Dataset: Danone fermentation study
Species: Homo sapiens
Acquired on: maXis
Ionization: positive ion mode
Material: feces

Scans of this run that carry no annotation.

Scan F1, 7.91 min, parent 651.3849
strong (>30%): 337.104
medium (5-30%): 117.089 232.987 233.176 278.988 338.107 649.440
weak (<5%): 87.043 115.070 146.114 160.999 648.421 648.484 648.919

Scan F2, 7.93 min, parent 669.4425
strong (>30%): 669.449
medium (5-30%): 115.073 133.089 175.133 186.123 187.121 233.172 279.001 365.134 447.306 666.447 666.945 667.402 667.514

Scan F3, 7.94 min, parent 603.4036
strong (>30%): 603.403
medium (5-30%): 229.124 359.285 397.272 398.267 600.467
weak (<5%): 87.042 135.112 161.138 181.131 321.731 358.287 601.382 601.406

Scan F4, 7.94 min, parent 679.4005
strong (>30%): 337.105 357.279 365.134 679.402
medium (5-30%): 117.090 175.129 215.179 233.171 337.043 338.093 357.238 358.281 366.142 677.426

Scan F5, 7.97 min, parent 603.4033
strong (>30%): 603.401
medium (5-30%): 200.124 203.131 229.120 359.276 397.266 398.274
weak (<5%): 83.085 87.042 88.046 200.077 584.437 589.324 600.396

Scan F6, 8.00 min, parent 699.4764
strong (>30%): 699.476
medium (5-30%): 117.091 688.490 697.000 697.501
weak (<5%): 115.078 175.130 233.167 244.162 389.263 563.369 679.460 688.996 689.499

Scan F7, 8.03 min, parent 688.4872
strong (>30%): 81.030 117.089 175.132 186.125
medium (5-30%): 87.043 115.075 215.146 233.172 244.165 273.186 302.209 447.291 505.346 621.425

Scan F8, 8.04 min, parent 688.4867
strong (>30%): 117.090 175.133 186.123 215.146 233.178 244.166 273.185 389.249 447.289 505.333
medium (5-30%): 157.104 176.137 204.152 291.218

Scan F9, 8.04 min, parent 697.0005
strong (>30%): 175.130 233.175 273.167 331.204 505.335 679.452 688.486 694.524 696.992
medium (5-30%): 117.089 186.124 244.165 445.282 621.424

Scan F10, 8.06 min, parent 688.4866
strong (>30%): 117.091 186.121 233.175 244.167 389.253 686.450
medium (5-30%): 81.029 87.042 175.132 214.138 215.145 445.281 447.291 621.417

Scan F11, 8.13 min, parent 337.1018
strong (>30%): 337.103
weak (<5%): 95.083 111.113 126.090 278.077 280.262 281.268 292.094 301.749 306.079 320.091 321.102 323.113 335.307

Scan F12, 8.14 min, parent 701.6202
strong (>30%): 384.325 385.327 401.351 665.601 666.591 698.472 698.979 699.473 699.973 701.620
medium (5-30%): 175.133 365.142 402.354 683.603

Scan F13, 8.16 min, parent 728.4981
strong (>30%): 728.500
medium (5-30%): 117.093 215.145 233.176 351.742 365.135 724.610 726.021 726.529
weak (<5%): 108.085 175.120 186.123 273.184 725.445

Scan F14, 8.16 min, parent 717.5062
strong (>30%): 117.090 175.133 186.123 215.145 233.171 273.184 291.217 389.247
medium (5-30%): 87.042 244.167 302.209 390.263 505.339 622.419

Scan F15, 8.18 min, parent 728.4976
strong (>30%): 728.500
medium (5-30%): 117.091 175.133 363.348 365.137 366.143 563.382 726.024 726.517
weak (<5%): 81.031 186.125 447.295 505.334 725.492

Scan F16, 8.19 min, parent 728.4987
strong (>30%): 728.498
medium (5-30%): 175.135 365.136 726.026 726.522
weak (<5%): 117.091 215.141 233.173 244.168 273.186 302.207 363.341 718.008 725.829

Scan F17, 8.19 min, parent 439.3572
strong (>30%): 439.358
medium (5-30%): 125.097 301.213
weak (<5%): 135.117 147.120 189.165 193.164 201.170 227.181 233.154 287.228 329.254 437.231 437.301

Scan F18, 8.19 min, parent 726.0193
strong (>30%): 117.090 175.134 365.137 723.393 726.023
medium (5-30%): 99.078 115.075 186.126 215.142 233.177 273.188 389.262 621.325 723.536

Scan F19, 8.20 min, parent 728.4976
strong (>30%): 728.500
medium (5-30%): 117.091 175.133 726.017 726.519
weak (<5%): 99.078 115.076 186.123 233.175 244.167 447.294 563.375 717.511 725.518

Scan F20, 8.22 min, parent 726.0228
strong (>30%): 117.090 175.132 215.144 233.172 244.164 273.191 505.336 563.376 722.587 723.391 726.017
medium (5-30%): 389.247 621.416 723.591

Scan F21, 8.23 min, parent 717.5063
strong (>30%): 117.090 175.132 186.124 215.144 233.173 244.166 273.188 447.291 563.374
medium (5-30%): 81.028 118.092 302.211 389.252 505.334

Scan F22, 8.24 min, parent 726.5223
strong (>30%): 117.091 175.132 186.121 273.187 718.003 723.391 723.586 724.390 724.477 726.525
medium (5-30%): 270.708 302.214 717.510 725.018

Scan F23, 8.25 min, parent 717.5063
strong (>30%): 81.030 117.090 175.131 186.123 215.143 244.167 273.185 302.208 505.331 563.377
medium (5-30%): 101.095 233.175 447.293 679.462

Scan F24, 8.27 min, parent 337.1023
strong (>30%): 337.103
weak (<5%): 80.950 89.064 144.138 224.990 263.095 278.079 282.278 304.094 306.073 320.088 321.100 335.248 335.317

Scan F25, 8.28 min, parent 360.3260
strong (>30%): 360.326
medium (5-30%): 163.074
weak (<5%): 105.031 119.082 125.092 135.115 149.126 158.959 161.132 164.074 181.143 201.093 280.004 306.322

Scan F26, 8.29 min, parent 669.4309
strong (>30%): 87.042 669.430
medium (5-30%): 81.033 101.059 117.090 203.125 646.430 666.953 667.455
weak (<5%): 145.092 261.173 283.266 311.286 445.285

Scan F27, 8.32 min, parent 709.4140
strong (>30%): 707.400 709.413
medium (5-30%): 337.099 365.137 653.346
weak (<5%): 87.043 99.081 117.085 175.131 200.118 233.172 366.140 654.358 707.463

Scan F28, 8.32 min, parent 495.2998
strong (>30%): 495.301
weak (<5%): 87.046 180.029 251.797 284.275 307.112 435.090 464.696 465.673 475.318 493.221 493.359 493.420 493.553

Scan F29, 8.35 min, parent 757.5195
strong (>30%): 757.521
medium (5-30%): 117.089 175.134 365.133 755.043 755.546
weak (<5%): 184.072 186.120 215.145 302.201 389.255 447.288 505.334 621.416

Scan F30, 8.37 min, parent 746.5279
strong (>30%): 99.079 117.090 175.133 186.125 215.144 233.174 244.167 273.188 389.249 744.836
medium (5-30%): 81.029 115.076 447.292 563.379

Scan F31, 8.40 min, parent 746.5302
strong (>30%): 117.090 175.133 186.123 215.144 233.175 244.167 273.189 302.206 505.334 744.844
medium (5-30%): 157.121 331.225 447.296 621.419

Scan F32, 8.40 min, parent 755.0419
strong (>30%): 117.088 755.043
medium (5-30%): 175.131 215.145 233.178 244.165 273.187 389.253 447.296 505.339 563.373 621.411 679.461 737.505

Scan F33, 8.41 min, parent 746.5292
strong (>30%): 99.078 117.090 175.132 186.123 215.146 233.176 244.165 273.186 302.208 447.291 563.375 744.844
medium (5-30%): 157.103 737.510

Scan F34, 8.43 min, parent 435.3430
strong (>30%): 435.343
medium (5-30%): 433.294
weak (<5%): 93.067 153.083 162.988 163.079 192.060 197.007 230.001 276.277 306.170 355.802 415.360 433.367

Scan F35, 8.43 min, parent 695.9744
strong (>30%): 87.043 695.974
medium (5-30%): 81.030 117.090 145.081 261.171 265.248 287.168 311.294 345.226 675.944 693.494 694.003 694.181

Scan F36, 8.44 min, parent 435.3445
strong (>30%): 435.343
weak (<5%): 93.068 107.083 163.144 203.061 210.989 213.005 246.981 267.143 272.064 354.869 365.162 433.297 433.376

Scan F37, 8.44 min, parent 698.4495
strong (>30%): 695.972 698.454
medium (5-30%): 87.043 203.129 696.476
weak (<5%): 81.029 99.028 101.059 117.089 229.139 233.169 341.183 675.909 696.397

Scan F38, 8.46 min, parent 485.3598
strong (>30%): 485.364
medium (5-30%): 235.176 483.291 483.375
weak (<5%): 86.096 136.047 145.099 151.056 207.033 265.064 330.860 382.157 422.364 483.225

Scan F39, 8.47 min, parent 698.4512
strong (>30%): 695.974 696.475 698.451
medium (5-30%): 81.029 87.043 175.128 200.119 203.106 337.104 675.446 695.530
weak (<5%): 203.129 316.204 676.451

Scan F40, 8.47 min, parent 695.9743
strong (>30%): 87.042 693.501 695.966
medium (5-30%): 81.027 88.045 97.064 117.089 215.159 229.145 488.293 545.361 675.437 693.444 693.996

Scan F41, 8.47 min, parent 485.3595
strong (>30%): 485.361
medium (5-30%): 151.078 483.380
weak (<5%): 171.055 226.222 242.275 247.212 251.008 346.075 351.355 425.288 472.808 482.254 483.317

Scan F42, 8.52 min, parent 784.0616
strong (>30%): 117.089 175.132 781.579 784.064
medium (5-30%): 215.146 233.172 244.169 260.239 291.216 302.207 313.195 331.217 371.236 780.457

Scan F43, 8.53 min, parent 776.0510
strong (>30%): 117.090 175.132 186.123 215.144
medium (5-30%): 81.028 99.078 101.095 233.173 244.168 291.218 389.247 447.287 563.371 622.423

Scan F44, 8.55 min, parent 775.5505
strong (>30%): 117.090 175.131 186.123 233.174 244.164 273.184
medium (5-30%): 81.030 215.141 291.215 302.206 447.297 505.336 621.408 679.455

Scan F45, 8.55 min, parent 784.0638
strong (>30%): 784.062
medium (5-30%): 117.088 175.131 215.144 233.177 313.198 389.245 447.296 563.377 621.413 737.506 775.549 781.579 782.085

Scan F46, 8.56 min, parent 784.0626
strong (>30%): 117.090 784.065
medium (5-30%): 175.134 215.145 273.187 365.134 447.293 505.331 563.377 621.416 679.468 775.556 781.587 782.087

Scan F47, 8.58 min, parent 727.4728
strong (>30%): 87.043 724.998 727.475
medium (5-30%): 108.083 117.088 145.083 175.129 233.173 337.105 389.249 563.371 725.495
weak (<5%): 81.031 157.121

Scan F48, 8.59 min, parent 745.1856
strong (>30%): 745.179
medium (5-30%): 99.078 117.089 175.132 215.146 438.286 563.371 621.419 679.471 741.492 742.492 742.996 743.198 743.531

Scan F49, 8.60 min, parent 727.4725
strong (>30%): 724.999 727.472
medium (5-30%): 81.030 87.042 108.085 117.090 166.127 175.131 229.143 233.174 337.105 725.496
weak (<5%): 291.213 621.417

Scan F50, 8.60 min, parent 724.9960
strong (>30%): 87.043 117.092 175.133 724.995
medium (5-30%): 99.081 101.095 108.085 137.108 166.125 200.120 233.173 337.100 722.521 723.015

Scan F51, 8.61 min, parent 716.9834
strong (>30%): 87.043
medium (5-30%): 81.032 88.051 101.093 117.091 175.134 200.121 203.123 229.143 233.176 250.253 262.253 263.242 316.206

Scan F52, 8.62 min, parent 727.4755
strong (>30%): 724.995 727.472
medium (5-30%): 87.043 99.076 115.076 117.090 137.105 157.120 166.123 175.133 229.142 233.173 365.136 725.499

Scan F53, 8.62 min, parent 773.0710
strong (>30%): 81.029 87.042 115.072 117.090 175.131 186.124 215.149 233.173 244.165 273.189 505.335 563.375 621.414 771.508

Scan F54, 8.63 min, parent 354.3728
strong (>30%): 354.374
medium (5-30%): 284.295
weak (<5%): 102.090 151.039 165.126 207.225 229.157 230.141 245.783 269.127 280.083 285.300 297.148 352.230

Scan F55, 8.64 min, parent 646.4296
strong (>30%): 337.103 646.427
medium (5-30%): 117.093 157.122 206.139 603.402 643.484 643.954 644.451
weak (<5%): 274.170 322.213 338.120 623.932 643.422

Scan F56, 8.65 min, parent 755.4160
strong (>30%): 337.105
medium (5-30%): 117.091 184.072 338.107
weak (<5%): 87.041 175.132 177.122 203.133 242.283 441.293 711.967 751.479 753.466 753.509

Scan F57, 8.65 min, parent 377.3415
strong (>30%): 377.340
medium (5-30%): 85.096 99.116 119.079 150.066 165.121 250.170 253.103 253.208 310.853 341.235 342.210 345.170 374.993

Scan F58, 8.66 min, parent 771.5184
strong (>30%): 769.039 771.517
medium (5-30%): 87.043 101.094 115.073 117.090 157.120 175.134 186.125 233.176 273.186 331.224 447.291 769.543

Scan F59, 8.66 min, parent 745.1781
strong (>30%): 745.180
medium (5-30%): 87.043 99.078 117.090 157.105 175.130 389.262 447.296 467.311 496.337 554.876 737.505 743.196 743.528

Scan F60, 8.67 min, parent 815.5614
strong (>30%): 815.566
medium (5-30%): 99.082 117.089 175.130 244.165 813.090 813.587
weak (<5%): 116.083 186.119 233.183 325.208 337.099 459.246 813.960

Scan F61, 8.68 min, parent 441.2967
strong (>30%): 441.298
medium (5-30%): 315.158 438.409 438.508 439.502
weak (<5%): 87.045 95.087 191.909 201.068 203.129 217.134 217.872 439.361 439.408

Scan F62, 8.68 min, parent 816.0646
strong (>30%): 816.064
medium (5-30%): 117.089 175.131 233.178 563.379 813.081 813.589 814.083
weak (<5%): 87.044 99.079 302.201 337.107 447.298 814.438

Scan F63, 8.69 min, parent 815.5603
strong (>30%): 815.561
medium (5-30%): 117.090 175.131 337.110 497.328 813.082 813.592
weak (<5%): 186.125 215.143 233.171 244.165 273.188 447.291 563.369

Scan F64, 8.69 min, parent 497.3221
strong (>30%): 494.564 495.568 497.322
weak (<5%): 242.288 270.315 448.113 480.391 494.371 494.463 495.376 495.438

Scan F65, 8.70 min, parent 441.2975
strong (>30%): 441.298
medium (5-30%): 438.404 438.502 439.406 439.501
weak (<5%): 80.947 115.072 121.099 201.164 239.915 353.296 425.137 439.275 439.441

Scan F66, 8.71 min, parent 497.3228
strong (>30%): 494.565 495.569 497.324
weak (<5%): 87.041 101.069 270.315 494.110 494.465 495.416

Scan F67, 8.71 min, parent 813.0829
strong (>30%): 117.089 337.101 497.327 810.608 813.086
medium (5-30%): 99.078 233.175 244.164 273.185 447.285 563.377 679.463 737.510 811.107

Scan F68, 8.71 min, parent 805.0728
strong (>30%): 117.090 175.132 186.123 215.143 233.174 244.167 273.186 302.211
medium (5-30%): 81.030 270.710 355.027 447.293 505.332 737.506

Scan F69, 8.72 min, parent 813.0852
strong (>30%): 175.133 813.086
medium (5-30%): 117.090 186.123 215.146 233.173 447.293 563.376 679.462 737.501 804.583 810.600 811.116 811.539

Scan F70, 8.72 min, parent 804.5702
strong (>30%): 117.090 175.131 215.145 273.186 302.206
medium (5-30%): 81.031 115.074 157.121 186.124 233.174 244.164 447.292 621.416 737.498

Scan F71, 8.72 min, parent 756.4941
strong (>30%): 337.105 756.494
medium (5-30%): 87.043 338.108 733.487 754.014 754.520
weak (<5%): 81.029 115.074 233.176 258.162 287.190 337.063 733.986

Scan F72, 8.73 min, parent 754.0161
strong (>30%): 87.043 337.102 754.016
medium (5-30%): 81.031 101.094 117.090 203.129 229.142 338.107 365.133 733.499 733.981 751.536 752.039

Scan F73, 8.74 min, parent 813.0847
strong (>30%): 117.089 813.083
medium (5-30%): 157.123 175.133 331.212 389.252 447.293 505.331 563.376 621.418 679.459 737.506 810.607 811.104

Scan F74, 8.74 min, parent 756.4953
strong (>30%): 337.104 754.020 756.499
medium (5-30%): 87.042 184.071 338.107 754.517
weak (<5%): 81.030 117.090 175.135 200.121 258.165 441.294 733.500

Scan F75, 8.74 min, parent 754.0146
strong (>30%): 87.042 337.103 754.015
medium (5-30%): 81.029 117.088 157.120 203.128 338.105 733.489 733.996 750.504 751.540 752.042 752.509

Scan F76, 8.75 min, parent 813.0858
strong (>30%): 813.085
medium (5-30%): 117.090 157.120 175.133 302.211 331.219 389.259 447.289 505.334 621.418 679.458 737.499 804.572 810.604

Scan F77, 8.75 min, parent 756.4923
strong (>30%): 337.103 754.016 754.518 756.493
medium (5-30%): 81.030 87.043 258.161 338.106 733.493
weak (<5%): 200.122 203.129 229.147 339.109 533.328

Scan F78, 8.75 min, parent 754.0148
strong (>30%): 87.043 337.104 754.015
medium (5-30%): 99.079 117.091 203.126 233.175 287.183 338.106 733.492 750.564 751.519 751.553
weak (<5%): 733.991

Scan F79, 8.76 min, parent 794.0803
strong (>30%): 117.089 175.132 204.152 233.174 262.195 291.218
medium (5-30%): 99.078 101.095 108.085 115.075 137.106 157.118 159.138 195.148

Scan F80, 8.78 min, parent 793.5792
strong (>30%): 87.043 101.095 108.086 117.090 175.132 204.154 233.176 262.197
medium (5-30%): 99.079 115.075 137.106 157.121 166.126 291.216

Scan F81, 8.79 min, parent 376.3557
strong (>30%): 376.357
medium (5-30%): 121.102 149.058 205.980 209.083
weak (<5%): 138.078 154.984 164.928 195.119 288.856 295.863 320.309 327.093 360.272

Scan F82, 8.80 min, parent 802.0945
strong (>30%): 99.079 117.090 175.133 186.124 215.145 244.164 273.187 389.249 447.291 505.332 563.375 621.417 679.458 800.534

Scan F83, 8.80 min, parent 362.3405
strong (>30%): 163.073 362.343
medium (5-30%): 105.032 202.170 243.101 255.235 346.073
weak (<5%): 91.051 96.053 239.981 242.796 294.305 360.275 360.317

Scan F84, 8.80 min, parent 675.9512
strong (>30%): 337.102 365.137 675.950
medium (5-30%): 157.122 206.135 233.171 235.164 293.207 357.277 366.141 672.970 673.488
weak (<5%): 299.262 673.974

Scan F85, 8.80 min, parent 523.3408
strong (>30%): 523.340
medium (5-30%): 101.070 131.091 140.983 190.911 191.893 270.312 283.257 339.090 442.164 465.430 520.454 520.586 521.405

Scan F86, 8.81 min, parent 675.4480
strong (>30%): 337.105 365.135 675.450
medium (5-30%): 99.077 157.120 175.137 206.140 233.175 235.157 357.285 366.140 672.968 673.378 673.482

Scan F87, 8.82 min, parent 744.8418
strong (>30%): 744.845
medium (5-30%): 81.028 87.043 99.079 117.091 186.125 233.174 302.205 409.259 447.292 505.333 621.425 737.503 743.189

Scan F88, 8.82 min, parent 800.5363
strong (>30%): 117.089 800.537
medium (5-30%): 87.042 101.094 175.132 186.121 215.144 233.177 244.165 273.186 447.288 679.456 798.061 798.558

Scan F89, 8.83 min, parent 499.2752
strong (>30%): 496.575 499.276
medium (5-30%): 80.948 88.049 101.075 110.061 228.249 325.151 329.194 435.234 496.522 497.342 497.387 497.584

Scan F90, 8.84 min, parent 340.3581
strong (>30%): 338.109 340.358
medium (5-30%): 163.076 338.340
weak (<5%): 105.033 111.084 128.102 135.111 149.134 177.168 283.130 321.310 337.103 338.244

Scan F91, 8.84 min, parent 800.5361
strong (>30%): 800.540
medium (5-30%): 99.078 117.090 157.121 215.139 273.188 505.333 621.415 679.453 737.500 777.543 778.526 798.062 798.555
